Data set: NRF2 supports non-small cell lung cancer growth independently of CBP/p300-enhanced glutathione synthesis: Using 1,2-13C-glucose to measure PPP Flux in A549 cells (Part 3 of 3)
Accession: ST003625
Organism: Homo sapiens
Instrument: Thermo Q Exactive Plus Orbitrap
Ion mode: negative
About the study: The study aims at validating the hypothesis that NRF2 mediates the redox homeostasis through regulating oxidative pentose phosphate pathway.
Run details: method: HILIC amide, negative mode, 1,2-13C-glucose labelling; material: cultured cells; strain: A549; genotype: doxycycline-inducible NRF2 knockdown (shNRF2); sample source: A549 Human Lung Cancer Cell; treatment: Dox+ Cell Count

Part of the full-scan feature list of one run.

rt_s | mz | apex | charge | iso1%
465 | 82.953 | 4.0e6 | - | -
466 | 119.034 | 4.5e5 | - | -
466 | 84.950 | 1.3e6 | - | -
467 | 135.020 | 7.2e5 | - | -
467 | 130.086 | 1.5e6 | - | -
468 | 61.987 | 4.3e6 | - | -
468 | 89.023 | 1.4e6 | - | -
469 | 61.987 | 4.7e6 | - | -
469 | 84.950 | 1.4e6 | - | -
469 | 135.020 | 8.2e5 | - | -
469 | 119.016 | 7.9e5 | - | -
470 | 130.086 | 1.4e6 | - | -
470 | 119.034 | 5.3e5 | - | -
472 | 82.953 | 4.1e6 | - | -
472 | 84.950 | 1.4e6 | - | -
473 | 89.023 | 1.3e6 | - | -
473 | 130.086 | 1.4e6 | - | -
473 | 119.034 | 4.7e5 | - | -
474 | 61.017 | 4.9e6 | - | -
474 | 91.030 | 6.7e5 | - | -
475 | 84.950 | 1.3e6 | - | -
476 | 133.013 | 4.5e6 | 1 | 17
476 | 61.987 | 4.5e6 | - | -
476 | 84.950 | 1.4e6 | - | -
476 | 119.034 | 4.9e5 | - | -
476 | 115.003 | 4.8e5 | - | -
476 | 117.928 | 4.0e5 | - | -
477 | 135.029 | 3.0e5 | - | -
478 | 82.953 | 3.9e6 | - | -
478 | 119.034 | 4.3e5 | - | -
478 | 61.017 | 5.0e6 | - | -
478 | 89.023 | 1.3e6 | - | -
478 | 135.020 | 7.9e5 | - | -
480 | 127.000 | 1.5e6 | - | -
481 | 115.003 | 4.9e5 | - | -
481 | 119.034 | 4.9e5 | - | -
483 | 130.086 | 1.4e6 | - | -
484 | 61.987 | 4.3e6 | - | -
484 | 89.023 | 1.5e6 | - | -
484 | 82.953 | 3.9e6 | - | -
484 | 130.086 | 1.4e6 | - | -
484 | 142.019 | 7.6e5 | - | -
484 | 119.034 | 4.5e5 | - | -
486 | 61.987 | 4.2e6 | - | -
486 | 119.034 | 4.9e5 | - | -
487 | 89.023 | 1.4e6 | - | -
487 | 84.950 | 1.4e6 | - | -
487 | 115.039 | 4.3e5 | - | -
488 | 119.016 | 7.8e5 | - | -
489 | 121.028 | 5.1e5 | - | -
489 | 89.023 | 1.4e6 | - | -
489 | 91.030 | 6.6e5 | - | -
489 | 130.086 | 1.4e6 | - | -
491 | 84.950 | 1.4e6 | - | -
491 | 130.086 | 1.4e6 | - | -
491 | 94.979 | 5.9e5 | - | -
491 | 135.029 | 2.9e5 | - | -
492 | 82.953 | 4.0e6 | - | -
493 | 119.016 | 7.4e5 | - | -
494 | 82.953 | 4.1e6 | - | -
494 | 89.023 | 1.4e6 | - | -
494 | 119.034 | 5.0e5 | - | -
494 | 89.023 | 1.3e6 | - | -
495 | 84.950 | 1.4e6 | - | -
496 | 130.086 | 1.3e6 | - | -
497 | 82.953 | 4.0e6 | - | -
498 | 61.987 | 4.2e6 | - | -
498 | 84.950 | 1.4e6 | - | -
498 | 89.023 | 1.4e6 | - | -
498 | 91.030 | 7.2e5 | - | -
499 | 88.039 | 2.7e6 | - | -
499 | 61.987 | 4.3e6 | - | -
500 | 130.086 | 1.3e6 | - | -
500 | 135.020 | 7.4e5 | - | -
500 | 119.034 | 4.7e5 | - | -
501 | 121.028 | 5.2e5 | - | -
502 | 119.016 | 7.7e5 | - | -
502 | 61.987 | 4.2e6 | - | -
502 | 84.950 | 1.4e6 | - | -
502 | 134.017 | 6.8e5 | - | -
504 | 89.023 | 1.3e6 | - | -
504 | 119.016 | 7.6e5 | - | -
504 | 119.034 | 4.2e5 | - | -
504 | 117.928 | 3.7e5 | - | -
505 | 61.987 | 4.2e6 | - | -
505 | 130.086 | 1.1e6 | - | -
506 | 82.953 | 4.1e6 | - | -
506 | 84.950 | 1.5e6 | - | -
506 | 61.987 | 4.5e6 | - | -
507 | 130.086 | 1.2e6 | - | -
507 | 129.055 | 4.0e5 | - | -
507 | 119.034 | 4.7e5 | - | -
508 | 130.086 | 1.2e6 | - | -
508 | 135.020 | 7.9e5 | - | -
508 | 61.017 | 4.7e6 | - | -
508 | 119.034 | 4.3e5 | - | -
509 | 82.953 | 4.0e6 | - | -
510 | 82.953 | 3.9e6 | - | -
510 | 89.023 | 1.5e6 | - | -
510 | 84.950 | 1.5e6 | - | -
510 | 127.000 | 1.4e6 | - | -
510 | 130.086 | 1.2e6 | - | -
510 | 119.034 | 4.5e5 | - | -
510 | 119.016 | 7.2e5 | - | -
511 | 61.017 | 4.9e6 | - | -
511 | 89.023 | 1.5e6 | - | -
514 | 112.050 | 1.3e6 | - | -
514 | 82.953 | 4.1e6 | - | -
515 | 61.987 | 4.2e6 | - | -
515 | 91.030 | 7.0e5 | - | -
515 | 130.086 | 1.2e6 | - | -
517 | 82.953 | 4.2e6 | - | -
518 | 61.987 | 4.2e6 | - | -
518 | 89.023 | 1.4e6 | - | -
518 | 130.086 | 1.2e6 | - | -
519 | 134.017 | 7.0e5 | - | -
519 | 84.950 | 1.5e6 | - | -
519 | 119.034 | 5.0e5 | - | -
520 | 89.023 | 1.4e6 | - | -
520 | 119.016 | 7.9e5 | - | -
521 | 84.950 | 1.5e6 | - | -
521 | 119.034 | 4.3e5 | - | -
522 | 82.953 | 4.1e6 | - | -
522 | 127.000 | 1.4e6 | - | -
522 | 130.086 | 1.1e6 | - | -
523 | 84.950 | 1.5e6 | - | -
523 | 130.086 | 1.0e6 | - | -
523 | 119.016 | 7.5e5 | - | -
524 | 89.023 | 1.4e6 | - | -
524 | 82.953 | 4.2e6 | - | -
525 | 119.034 | 4.5e5 | - | -
525 | 130.086 | 1.0e6 | - | -
525 | 115.003 | 4.7e5 | - | -
526 | 121.028 | 4.9e5 | 1 | 14
527 | 127.000 | 1.3e6 | - | -
527 | 133.013 | 4.4e6 | - | -
527 | 82.953 | 4.2e6 | - | -
527 | 61.987 | 4.2e6 | - | -
528 | 89.023 | 1.4e6 | - | -
529 | 117.928 | 3.6e5 | - | -
529 | 82.953 | 4.1e6 | - | -
529 | 89.023 | 1.4e6 | - | -
529 | 119.034 | 4.3e5 | - | -
529 | 119.016 | 7.5e5 | - | -
530 | 119.034 | 4.0e5 | 1 | 9
531 | 82.953 | 4.1e6 | - | -
531 | 84.950 | 1.5e6 | - | -
532 | 61.017 | 5.1e6 | - | -
532 | 89.023 | 1.4e6 | - | -
532 | 119.034 | 4.6e5 | - | -
533 | 84.950 | 1.5e6 | - | -
533 | 61.987 | 4.0e6 | - | -
533 | 89.023 | 1.4e6 | - | -
533 | 127.000 | 1.2e6 | - | -
533 | 130.086 | 9.7e5 | - | -
535 | 82.953 | 4.0e6 | - | -
535 | 119.016 | 7.1e5 | - | -
535 | 119.034 | 4.5e5 | - | -
536 | 61.987 | 3.9e6 | - | -
537 | 82.953 | 3.9e6 | - | -
537 | 89.023 | 1.5e6 | - | -
537 | 84.950 | 1.5e6 | - | -
537 | 96.968 | 1.8e6 | - | -
538 | 130.086 | 9.8e5 | - | -
538 | 119.016 | 7.9e5 | - | -
538 | 82.953 | 4.1e6 | - | -
538 | 61.987 | 4.0e6 | - | -
538 | 134.017 | 7.0e5 | - | -
538 | 94.979 | 5.9e5 | - | -
538 | 119.034 | 5.4e5 | - | -
539 | 61.017 | 5.0e6 | - | -
541 | 84.950 | 1.4e6 | - | -
542 | 142.019 | 7.0e5 | - | -
543 | 61.017 | 5.0e6 | - | -
543 | 89.023 | 1.4e6 | - | -
543 | 133.013 | 4.5e6 | - | -
543 | 61.987 | 4.0e6 | - | -
543 | 111.019 | 1.1e6 | - | -
543 | 91.030 | 7.1e5 | - | -
543 | 84.950 | 1.5e6 | - | -
543 | 127.000 | 1.3e6 | - | -
543 | 119.016 | 7.3e5 | - | -
544 | 130.086 | 1.0e6 | - | -
544 | 116.071 | 4.5e5 | - | -
544 | 116.971 | 3.0e5 | - | -
544 | 82.953 | 4.4e6 | - | -
544 | 89.023 | 1.5e6 | - | -
545 | 89.023 | 1.5e6 | - | -
545 | 119.034 | 4.9e5 | - | -
546 | 61.017 | 5.0e6 | - | -
546 | 82.953 | 4.3e6 | - | -
546 | 130.086 | 9.8e5 | - | -
546 | 91.030 | 6.8e5 | - | -
547 | 115.003 | 4.6e5 | - | -
548 | 84.950 | 1.5e6 | - | -
548 | 123.901 | 5.2e5 | - | -
548 | 61.987 | 3.8e6 | - | -
548 | 89.023 | 1.4e6 | - | -
549 | 115.039 | 4.5e5 | - | -
549 | 130.086 | 8.8e5 | - | -
550 | 73.028 | 5.1e5 | - | -
550 | 121.028 | 4.8e5 | - | -
551 | 82.953 | 4.3e6 | - | -
551 | 89.023 | 1.3e6 | - | -
551 | 61.017 | 5.0e6 | - | -
552 | 116.071 | 3.9e5 | - | -
553 | 119.034 | 4.6e5 | - | -
554 | 82.953 | 4.0e6 | - | -
554 | 89.023 | 1.5e6 | - | -
556 | 115.003 | 4.4e5 | - | -
556 | 89.023 | 1.4e6 | - | -
557 | 82.953 | 4.2e6 | - | -
557 | 84.950 | 1.5e6 | - | -
557 | 84.950 | 1.5e6 | - | -
558 | 61.987 | 3.9e6 | - | -
558 | 130.086 | 8.6e5 | - | -
559 | 135.020 | 7.8e5 | - | -
559 | 91.030 | 6.5e5 | - | -
559 | 119.034 | 4.8e5 | - | -
560 | 73.028 | 5.3e5 | - | -
561 | 82.953 | 4.2e6 | - | -
561 | 61.987 | 3.7e6 | - | -
561 | 121.028 | 4.9e5 | - | -
561 | 112.984 | 4.4e5 | - | -
561 | 89.023 | 1.5e6 | - | -
563 | 130.086 | 7.6e5 | - | -
564 | 89.023 | 1.5e6 | - | -
564 | 61.987 | 3.7e6 | - | -
564 | 130.086 | 8.7e5 | - | -
565 | 127.000 | 1.3e6 | - | -
565 | 82.953 | 4.2e6 | - | -
566 | 84.950 | 1.5e6 | - | -
566 | 130.086 | 8.4e5 | - | -
567 | 119.016 | 7.6e5 | - | -
567 | 61.987 | 3.7e6 | - | -
567 | 89.023 | 1.5e6 | - | -
568 | 135.020 | 7.9e5 | - | -
568 | 91.030 | 7.1e5 | - | -
568 | 119.034 | 5.2e5 | - | -
568 | 61.987 | 3.8e6 | - | -
568 | 84.950 | 1.4e6 | - | -
569 | 129.055 | 4.0e5 | - | -
570 | 61.987 | 3.7e6 | - | -
570 | 130.086 | 8.3e5 | - | -
570 | 119.034 | 5.0e5 | - | -
571 | 119.016 | 7.7e5 | - | -
571 | 119.034 | 4.8e5 | - | -
571 | 82.953 | 4.1e6 | - | -
571 | 61.987 | 3.8e6 | - | -
571 | 127.000 | 1.3e6 | - | -
571 | 130.086 | 7.9e5 | - | -
572 | 84.950 | 1.4e6 | - | -
572 | 135.020 | 7.5e5 | - | -
572 | 61.987 | 3.8e6 | - | -
572 | 119.034 | 5.1e5 | - | -
573 | 73.028 | 5.4e5 | - | -
573 | 84.950 | 1.4e6 | - | -
574 | 84.950 | 1.4e6 | - | -
574 | 61.987 | 3.8e6 | - | -
574 | 89.023 | 1.5e6 | - | -
574 | 127.000 | 1.3e6 | - | -
575 | 130.086 | 7.8e5 | - | -
576 | 89.023 | 1.4e6 | - | -
576 | 119.034 | 4.9e5 | - | -
577 | 130.086 | 8.0e5 | - | -
578 | 84.950 | 1.4e6 | - | -
580 | 119.016 | 7.3e5 | - | -
580 | 119.034 | 4.8e5 | - | -
581 | 89.023 | 1.5e6 | - | -
581 | 130.086 | 7.9e5 | - | -
582 | 119.016 | 7.0e5 | - | -
582 | 119.034 | 4.7e5 | - | -
583 | 112.050 | 7.2e5 | - | -
583 | 119.016 | 7.1e5 | - | -
583 | 119.034 | 5.2e5 | - | -
585 | 82.953 | 4.1e6 | - | -
586 | 84.950 | 1.5e6 | - | -
586 | 82.953 | 4.1e6 | - | -
586 | 89.023 | 1.5e6 | - | -
587 | 119.016 | 7.5e5 | - | -
589 | 82.953 | 4.2e6 | - | -
589 | 130.086 | 7.5e5 | - | -
589 | 135.020 | 7.0e5 | - | -
589 | 119.016 | 7.3e5 | - | -
590 | 61.987 | 3.5e6 | - | -
591 | 130.086 | 6.9e5 | - | -
591 | 89.023 | 1.5e6 | - | -
591 | 119.034 | 5.1e5 | - | -
591 | 82.953 | 4.0e6 | - | -
592 | 82.953 | 4.1e6 | - | -
593 | 119.034 | 4.9e5 | - | -
594 | 82.953 | 4.1e6 | - | -
594 | 91.030 | 6.9e5 | - | -
594 | 129.055 | 3.9e5 | - | -
595 | 89.023 | 1.4e6 | - | -
595 | 119.034 | 5.4e5 | 1 | 6
596 | 84.950 | 1.5e6 | - | -
597 | 82.953 | 4.1e6 | - | -
597 | 61.987 | 3.7e6 | - | -
597 | 130.086 | 7.2e5 | - | -
597 | 127.000 | 1.4e6 | - | -
597 | 119.034 | 5.1e5 | - | -
598 | 61.017 | 4.9e6 | - | -
598 | 119.034 | 5.3e5 | - | -
599 | 82.953 | 4.2e6 | - | -
599 | 84.950 | 1.5e6 | - | -
600 | 89.023 | 1.5e6 | - | -
600 | 91.030 | 6.9e5 | - | -
601 | 119.034 | 4.9e5 | - | -
601 | 82.953 | 4.2e6 | - | -
601 | 135.020 | 6.8e5 | - | -
602 | 130.086 | 7.1e5 | - | -
604 | 89.023 | 1.5e6 | - | -
604 | 191.019 | 6.5e5 | - | -
604 | 119.016 | 7.1e5 | - | -
604 | 135.020 | 5.5e5 | - | -
606 | 119.016 | 6.9e5 | - | -
606 | 61.987 | 3.5e6 | - | -
606 | 135.020 | 6.1e5 | - | -
606 | 119.034 | 5.4e5 | - | -
608 | 119.016 | 6.5e5 | - | -
610 | 61.017 | 4.8e6 | - | -
610 | 130.086 | 6.2e5 | - | -
610 | 84.950 | 1.4e6 | - | -
611 | 61.987 | 3.4e6 | - | -
611 | 119.034 | 5.0e5 | - | -
611 | 127.000 | 1.1e6 | - | -
612 | 84.950 | 1.5e6 | - | -
612 | 89.023 | 1.5e6 | - | -
613 | 82.953 | 4.3e6 | - | -
613 | 119.034 | 4.5e5 | - | -
613 | 135.020 | 6.0e5 | - | -
615 | 61.017 | 5.0e6 | - | -
615 | 61.987 | 3.3e6 | - | -
615 | 119.034 | 4.9e5 | - | -
615 | 129.055 | 3.5e5 | - | -
615 | 157.086 | 3.2e5 | - | -
616 | 119.034 | 5.2e5 | - | -
617 | 61.987 | 3.3e6 | - | -
618 | 119.034 | 4.7e5 | - | -
618 | 61.987 | 3.2e6 | - | -
619 | 89.023 | 1.5e6 | - | -
619 | 119.016 | 6.9e5 | - | -
619 | 135.020 | 5.5e5 | - | -
620 | 84.950 | 1.5e6 | - | -
621 | 82.953 | 4.2e6 | - | -
622 | 61.017 | 4.9e6 | - | -
623 | 61.987 | 3.3e6 | - | -
623 | 130.086 | 6.4e5 | - | -
623 | 142.019 | 7.0e5 | - | -
623 | 135.020 | 5.3e5 | - | -
625 | 89.023 | 1.5e6 | - | -
625 | 91.030 | 7.0e5 | - | -
625 | 119.016 | 6.7e5 | - | -
625 | 61.017 | 4.9e6 | - | -
628 | 82.953 | 4.0e6 | - | -
628 | 89.023 | 1.4e6 | - | -
628 | 130.086 | 6.2e5 | - | -
629 | 82.953 | 4.2e6 | - | -
629 | 61.987 | 3.2e6 | - | -
631 | 119.034 | 5.3e5 | - | -
632 | 129.055 | 3.8e5 | - | -
632 | 89.023 | 1.5e6 | - | -
633 | 91.030 | 6.6e5 | - | -
634 | 193.026 | 3.0e5 | - | -
634 | 119.016 | 6.7e5 | - | -
634 | 130.086 | 6.1e5 | - | -
635 | 82.953 | 4.2e6 | - | -
635 | 61.987 | 3.2e6 | - | -
636 | 82.953 | 4.1e6 | - | -
636 | 84.950 | 1.5e6 | - | -
636 | 89.023 | 1.5e6 | - | -
637 | 119.034 | 5.5e5 | - | -
637 | 130.086 | 6.5e5 | - | -
638 | 119.034 | 4.6e5 | - | -
638 | 61.987 | 3.2e6 | - | -
639 | 134.017 | 5.1e5 | - | -
640 | 82.953 | 4.2e6 | - | -
640 | 119.016 | 6.6e5 | - | -
642 | 84.950 | 1.6e6 | - | -
642 | 61.017 | 5.0e6 | - | -
642 | 135.020 | 5.7e5 | - | -
643 | 130.086 | 6.4e5 | - | -
643 | 89.023 | 1.5e6 | - | -
644 | 119.016 | 6.6e5 | - | -
645 | 61.017 | 4.9e6 | - | -
645 | 135.020 | 4.6e5 | - | -
646 | 82.953 | 3.9e6 | - | -
647 | 61.017 | 5.0e6 | - | -
647 | 61.987 | 3.2e6 | - | -
647 | 96.968 | 1.4e6 | - | -
647 | 135.020 | 5.0e5 | - | -
647 | 129.055 | 3.8e5 | - | -
647 | 130.086 | 6.0e5 | - | -
648 | 82.953 | 4.1e6 | - | -
649 | 119.034 | 5.2e5 | - | -
650 | 119.034 | 5.0e5 | 1 | 7
650 | 82.953 | 4.5e6 | - | -
652 | 130.086 | 5.6e5 | - | -
653 | 119.034 | 5.2e5 | - | -
